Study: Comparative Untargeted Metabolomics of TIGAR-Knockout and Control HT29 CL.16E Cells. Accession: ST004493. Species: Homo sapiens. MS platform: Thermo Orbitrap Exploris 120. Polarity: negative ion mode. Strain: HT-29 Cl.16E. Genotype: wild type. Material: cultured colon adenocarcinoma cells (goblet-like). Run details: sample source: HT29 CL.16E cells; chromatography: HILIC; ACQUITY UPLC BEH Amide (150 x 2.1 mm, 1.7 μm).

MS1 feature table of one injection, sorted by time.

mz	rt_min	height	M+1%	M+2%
293.180	1.03	1.2e6	-	-
324.113	1.03	1.2e6	34	-
381.231	1.03	1.1e6	-	-
268.130	1.03	1.0e6	-	-
473.282	1.03	1.0e6	33	-
184.938	1.03	9.1e5	-	-
277.014	1.03	9.0e5	-	-
99.009	1.03	8.9e5	-	-
291.160	1.03	8.5e5	-	-
187.061	1.03	8.3e5	-	-
391.261	1.03	8.3e5	-	-
337.206	1.03	8.1e5	-	-
293.212	1.03	7.9e5	-	-
485.348	1.03	7.8e5	-	-
342.155	1.03	7.5e5	-	-
124.991	1.03	7.3e5	-	-
227.067	1.03	7.1e5	-	-
710.476	1.03	6.7e5	-	-
495.273	1.03	6.5e5	-	-
848.528	1.03	6.4e5	48	-
309.280	1.03	6.4e5	-	-
185.155	1.03	6.2e5	-	-
201.077	1.03	6.1e5	-	-
305.249	1.03	6.1e5	-	-
169.087	1.03	6.0e5	-	-
341.306	1.03	6.0e5	-	-
277.145	1.03	5.6e5	-	-
436.262	1.03	5.6e5	-	-
451.084	1.03	5.5e5	-	-
309.175	1.03	5.5e5	-	-
359.165	1.03	5.4e5	-	-
451.294	1.03	5.4e5	-	-
380.165	1.03	5.1e5	-	-
241.072	1.03	5.0e5	-	-
254.104	1.03	5.0e5	-	-
381.316	1.03	5.0e5	-	-
567.257	1.03	4.8e5	-	-
443.301	1.03	4.8e5	-	-
471.333	1.03	4.7e5	-	-
443.171	1.03	4.7e5	-	-
288.033	1.03	4.4e5	-	-
89.043	1.03	4.3e5	-	-
137.941	1.04	5.1e6	-	-
202.079	1.04	4.9e6	13	-
254.249	1.04	4.0e6	24	-
116.929	1.04	2.9e6	-	-
119.017	1.04	2.6e6	-	-
212.012	1.04	2.0e6	18	37
186.114	1.04	1.9e6	-	-
383.056	1.04	1.6e6	-	-
393.277	1.04	1.5e6	30	38
278.249	1.04	1.5e6	-	-
203.087	1.04	1.4e6	-	-
421.226	1.04	1.0e6	-	-
81.972	1.04	1.0e6	-	-
109.942	1.04	8.1e5	-	-
197.093	1.04	5.7e5	-	-
378.140	1.04	5.6e5	-	-
297.153	1.04	5.1e5	-	-
358.241	1.04	4.7e5	-	-
87.045	1.04	4.5e5	-	-
251.034	1.04	4.4e5	-	-
459.384	1.04	4.4e5	-	-
76.970	1.04	4.3e6	-	-
99.009	1.04	1.1e6	-	-
481.257	1.04	1.1e6	-	-
89.965	1.04	1.0e6	-	-
324.291	1.04	8.7e5	-	-
253.217	1.04	8.2e5	-	-
95.980	1.04	7.0e5	-	-
365.246	1.04	6.7e5	-	-
249.019	1.04	5.8e5	-	-
299.026	1.04	5.4e5	-	-
304.112	1.04	5.3e5	-	-
447.384	1.04	4.8e5	-	-
299.259	1.05	1.1e6	19	-
120.974	1.05	7.1e5	-	-
451.283	1.05	6.3e5	-	-
120.975	1.05	1.4e6	-	-
237.092	1.06	4.5e5	-	-
248.582	1.06	4.3e5	-	-
296.260	1.06	4.3e6	17	-
171.139	1.06	2.8e6	-	-
808.395	1.06	4.7e5	-	-
502.294	1.06	4.7e5	-	-
139.076	1.06	3.6e6	-	-
158.912	1.06	1.3e6	-	-
240.056	1.06	4.7e5	-	-
160.911	1.07	1.3e6	-	-
294.244	1.07	2.8e6	20	-
226.181	1.07	8.2e5	-	-
555.273	1.07	6.4e5	-	-
324.255	1.07	5.8e5	-	-
565.350	1.07	5.6e5	35	-
79.957	1.08	3.6e6	-	-
559.521	1.08	1.5e6	36	-
310.239	1.08	1.4e6	25	-
292.228	1.08	1.3e6	19	-
205.048	1.08	1.3e6	-	-
149.061	1.08	1.1e6	-	-
557.505	1.09	5.8e5	49	-
279.124	1.10	3.6e6	17	-
449.173	1.10	3.4e6	25	27
509.288	1.10	1.9e6	21	-
85.029	1.10	1.6e6	-	-
433.203	1.10	1.4e6	35	-
145.051	1.10	1.1e6	-	-
456.202	1.10	1.0e6	24	-
115.040	1.10	8.2e5	-	-
288.077	1.10	6.9e5	25	-
97.029	1.10	6.0e5	-	-
76.970	1.10	3.5e6	-	-
827.401	1.10	2.2e6	51	15
413.197	1.10	8.1e5	27	-
298.275	1.11	2.0e6	18	-
119.017	1.11	1.9e6	5	-
262.012	1.11	1.2e6	13	-
483.273	1.11	6.6e5	27	-
163.076	1.11	4.5e5	-	-
178.018	1.11	5.7e5	-	-
278.249	1.12	3.2e6	20	-
79.957	1.12	1.1e6	-	-
499.270	1.12	4.5e5	31	-
76.970	1.12	3.8e6	-	-
163.076	1.12	6.0e5	-	-
535.247	1.12	4.5e5	29	-
121.030	1.13	2.3e6	8	-
116.929	1.13	1.9e6	-	-
153.982	1.13	1.1e6	-	-
385.178	1.13	4.9e5	-	-
481.257	1.13	4.9e5	25	-
215.002	1.13	4.5e6	-	-
260.015	1.13	3.7e6	-	-
212.002	1.13	1.8e6	-	-
160.911	1.13	1.4e6	-	-
666.002	1.13	7.6e5	-	-
667.999	1.13	7.1e5	-	-
370.332	1.13	6.7e5	28	-
196.029	1.14	6.2e5	-	-
271.228	1.14	5.2e5	-	-
195.041	1.14	6.9e5	-	-
463.153	1.15	4.6e5	31	37
197.001	1.15	1.9e6	-	-
470.182	1.15	9.2e5	25	-
623.417	1.15	8.4e5	45	-
170.119	1.15	5.7e5	-	-
76.970	1.16	3.4e6	-	-
119.017	1.16	1.8e6	-	-
312.255	1.16	1.5e6	19	-
79.957	1.16	7.0e5	-	-
270.117	1.16	5.3e5	-	-
143.108	1.17	6.7e5	-	-
431.220	1.17	9.8e5	23	24
395.244	1.18	2.5e6	23	-
160.911	1.18	1.4e6	-	-
166.062	1.18	2.2e6	-	-
127.013	1.19	2.9e6	-	-
253.040	1.19	8.7e5	-	-
194.057	1.19	7.8e5	-	-
583.360	1.19	4.6e6	29	7
76.970	1.19	3.6e6	-	-
119.017	1.19	2.1e6	4	-
197.001	1.20	5.0e6	12	32
429.124	1.20	9.8e5	24	65
114.936	1.20	7.6e5	-	-
158.912	1.20	1.5e6	-	-
435.359	1.20	8.0e5	29	-
515.264	1.20	5.6e5	31	-
619.337	1.21	6.6e5	34	27
471.336	1.21	5.1e5	23	24
358.187	1.22	9.5e5	18	-
551.242	1.22	7.6e5	39	33
149.061	1.22	9.2e5	10	-
429.192	1.22	4.5e5	-	-
465.168	1.23	3.4e6	29	32
252.043	1.23	2.1e6	14	31
314.270	1.24	1.2e6	20	-
350.246	1.24	7.9e5	23	30
92.928	1.25	1.4e6	-	-
94.925	1.25	1.1e6	-	-
119.017	1.25	8.1e5	-	-
183.066	1.27	4.6e6	-	-
127.013	1.27	2.4e6	-	-
94.925	1.28	1.4e6	-	-
695.487	1.28	6.7e5	49	29
76.970	1.29	1.5e6	-	-
763.513	1.29	6.4e5	47	39
137.941	1.29	4.7e6	-	-
447.215	1.29	4.2e6	25	31
735.482	1.30	7.2e5	48	23
92.928	1.32	2.5e6	-	-
79.957	1.34	9.6e5	-	-
375.158	1.35	2.6e6	21	28
275.034	1.35	1.7e6	-	-
134.047	1.35	8.3e5	-	-
184.938	1.35	7.6e5	-	-
136.892	1.35	7.0e5	-	-
505.378	1.37	8.1e5	30	32
758.473	1.37	1.1e6	40	37
108.902	1.37	8.1e5	-	-
478.294	1.37	7.9e5	-	-
110.899	1.37	5.9e5	-	-
96.970	1.38	1.8e6	-	-
98.967	1.38	8.0e5	-	-
149.061	1.38	5.4e5	-	-
445.186	1.38	9.8e5	23	-
567.237	1.38	8.0e5	29	-
359.210	1.38	7.9e5	-	-
303.139	1.38	5.3e5	-	-
236.093	1.39	4.9e6	14	-
241.047	1.39	4.8e6	-	-
242.040	1.39	4.6e6	10	-
459.166	1.39	2.5e6	31	-
509.122	1.39	2.4e6	22	30
444.224	1.39	2.0e6	22	-
304.094	1.39	2.0e6	27	-
134.895	1.39	1.8e6	-	-
443.171	1.39	1.6e6	27	19
471.325	1.39	1.3e6	28	25
452.278	1.39	9.8e5	-	-
320.135	1.39	9.3e5	-	-
268.132	1.39	9.0e5	-	-
476.278	1.39	8.2e5	25	-
169.062	1.39	7.6e5	-	-
493.127	1.39	6.4e5	-	-
181.006	1.39	6.2e5	-	-
461.181	1.39	6.1e5	-	-
277.156	1.39	5.9e5	-	-
366.241	1.39	5.5e5	-	-
227.067	1.39	5.3e5	-	-
198.033	1.39	5.1e5	-	-
315.254	1.39	4.8e5	-	-
402.143	1.39	4.7e5	-	-
427.210	1.39	4.6e5	-	-
545.203	1.39	4.3e5	-	-
202.108	1.39	4.5e6	13	-
772.529	1.39	3.7e6	44	-
774.545	1.39	2.4e6	54	-
480.200	1.39	1.4e6	25	35
343.088	1.39	1.2e6	17	40
364.225	1.39	1.1e6	27	-
200.050	1.39	1.1e6	-	-
243.171	1.39	1.0e6	-	-
229.135	1.39	9.9e5	-	-
270.208	1.39	8.3e5	-	-
966.554	1.39	7.4e5	81	-
641.211	1.39	7.2e5	-	-
304.107	1.39	7.0e5	-	-
369.168	1.39	6.3e5	-	-
348.114	1.39	5.7e5	-	-
311.127	1.39	5.7e5	-	-
804.472	1.39	5.5e5	-	-
197.057	1.39	5.5e5	-	-
98.025	1.39	5.1e5	-	-
741.382	1.39	4.8e5	-	-
97.041	1.39	4.6e5	-	-
380.221	1.39	4.4e5	-	-
597.340	1.39	4.3e5	-	-
192.067	1.39	3.6e6	15	-
202.079	1.39	2.9e6	15	-
734.513	1.39	1.3e6	43	-
80.056	1.39	1.0e6	-	-
405.168	1.39	9.5e5	-	-
760.529	1.39	9.2e5	55	-
726.545	1.39	9.0e5	33	-
82.946	1.39	8.9e5	-	-
382.272	1.39	8.4e5	-	-
858.489	1.39	5.9e5	-	-
80.280	1.39	5.5e5	-	-
718.482	1.39	5.3e5	-	-
778.456	1.39	5.1e5	49	-
351.217	1.39	4.8e5	-	-
348.102	1.39	4.6e5	-	-
315.175	1.39	4.4e5	-	-
475.161	1.40	4.9e6	27	-
742.540	1.40	3.7e6	50	14
911.565	1.40	3.0e6	47	13
788.524	1.40	2.7e6	44	-
736.493	1.40	2.7e6	43	-
672.497	1.40	2.1e6	44	-
738.509	1.40	2.1e6	46	-
700.529	1.40	2.0e6	48	-
740.524	1.40	1.9e6	42	-
698.513	1.40	1.8e6	51	-
74.025	1.40	1.6e6	-	-
843.539	1.40	1.6e6	51	-
224.068	1.40	1.5e6	-	-
734.477	1.40	1.4e6	42	-
277.096	1.40	1.4e6	-	-
869.555	1.40	1.3e6	44	-
220.065	1.40	1.3e6	-	-
469.364	1.40	1.3e6	28	-
760.493	1.40	1.2e6	34	-
907.534	1.40	1.2e6	76	-
867.539	1.40	1.1e6	56	-
734.535	1.40	9.7e5	50	93
264.022	1.40	9.4e5	-	-
690.450	1.40	9.4e5	-	-
666.451	1.40	9.4e5	43	-
664.435	1.40	8.7e5	48	-
505.345	1.40	7.1e5	-	-
871.570	1.40	7.1e5	-	-
331.107	1.40	7.0e5	-	-
696.498	1.40	6.7e5	-	-
667.190	1.40	6.5e5	-	-
188.035	1.40	5.9e5	-	-
228.045	1.40	5.8e5	-	-
225.052	1.40	5.6e5	-	-
343.206	1.40	5.5e5	-	-
728.523	1.40	5.5e5	-	-
335.108	1.40	5.4e5	-	-
700.492	1.40	5.1e5	-	-
366.277	1.40	4.9e5	-	-
909.550	1.40	4.6e6	55	-
857.518	1.40	4.2e6	50	-
861.550	1.40	4.1e6	51	-
863.566	1.40	3.6e6	49	20
511.138	1.40	2.5e6	29	29
859.534	1.40	2.1e6	49	-
683.376	1.40	2.0e6	38	-
688.493	1.40	1.8e6	35	-
686.477	1.40	1.7e6	48	-
333.111	1.40	1.7e6	-	-
716.525	1.40	1.6e6	43	-
327.067	1.40	1.2e6	-	-
855.503	1.40	1.1e6	55	-
203.087	1.40	1.1e6	-	-
712.492	1.40	9.9e5	52	-
283.051	1.40	8.5e5	-	-
821.555	1.40	6.2e5	48	-
229.156	1.40	6.0e5	-	-
279.093	1.40	5.1e5	-	-
388.187	1.40	4.6e5	-	-
833.519	1.41	3.9e6	54	-
354.203	1.41	1.3e6	21	-
805.488	1.41	5.9e5	73	-
390.180	1.41	5.1e5	-	-
278.153	1.41	4.5e5	-	-
338.247	1.41	4.4e5	-	-
807.503	1.41	3.2e6	45	-
285.126	1.41	2.3e6	17	-
178.051	1.41	1.1e6	-	-
400.101	1.41	6.0e5	-	-
398.266	1.41	5.7e5	-	-
188.093	1.41	5.2e5	-	-
821.519	1.41	4.4e5	-	-
232.925	1.42	8.8e5	-	-
944.512	1.42	6.1e5	63	-
301.052	1.42	4.5e5	-	-
527.299	1.42	5.6e5	34	37
838.505	1.43	4.8e5	95	-
92.928	1.43	4.6e6	-	-
94.925	1.44	3.2e6	-	-
208.065	1.44	2.1e6	9	-
837.507	1.44	5.0e5	-	-
256.997	1.48	1.1e6	-	-
140.986	1.48	9.7e5	-	-
198.034	1.49	1.2e6	-	-
251.038	1.49	5.2e5	-	-
110.899	1.49	4.8e5	-	-
155.028	1.49	4.7e5	-	-
96.922	1.50	5.7e5	-	-
196.011	1.51	4.3e5	-	-
91.055	1.52	1.1e6	-	-
398.034	1.52	7.4e5	23	-
509.288	1.52	6.4e5	24	-
163.040	1.53	7.0e5	-	-
152.027	1.53	5.6e5	-	-
379.062	1.54	2.4e6	17	61
192.049	1.54	6.1e5	-	-
87.009	1.54	2.4e6	-	-
200.050	1.57	7.2e5	-	-
196.017	1.58	1.9e6	-	-
92.928	1.59	3.9e6	-	-
198.014	1.59	6.5e5	-	-
583.360	1.59	4.3e5	31	-
619.337	1.60	1.9e6	36	33
444.224	1.66	5.3e5	-	-
101.036	1.68	1.1e6	-	-
226.028	1.68	9.7e5	15	32
73.041	1.69	4.8e5	-	-
820.564	1.69	3.0e6	-	-
823.563	1.69	5.3e5	-	-
866.547	1.69	4.8e5	62	-
818.548	1.70	1.0e6	50	-
816.533	1.70	7.5e5	-	-
513.320	1.71	1.5e6	-	-
822.559	1.71	1.1e6	-	-
814.517	1.71	6.2e5	52	32
821.567	1.71	1.4e6	-	-
198.034	1.72	5.0e5	-	-
778.552	1.72	6.0e5	49	26
826.553	1.72	4.6e5	-	-
515.317	1.72	4.4e5	-	-
806.547	1.73	4.9e5	-	-
398.104	1.73	1.4e6	-	-
797.548	1.75	5.5e5	25	-
794.529	1.75	1.9e6	-	-
795.551	1.75	1.5e6	-	-
850.490	1.75	4.3e5	-	-
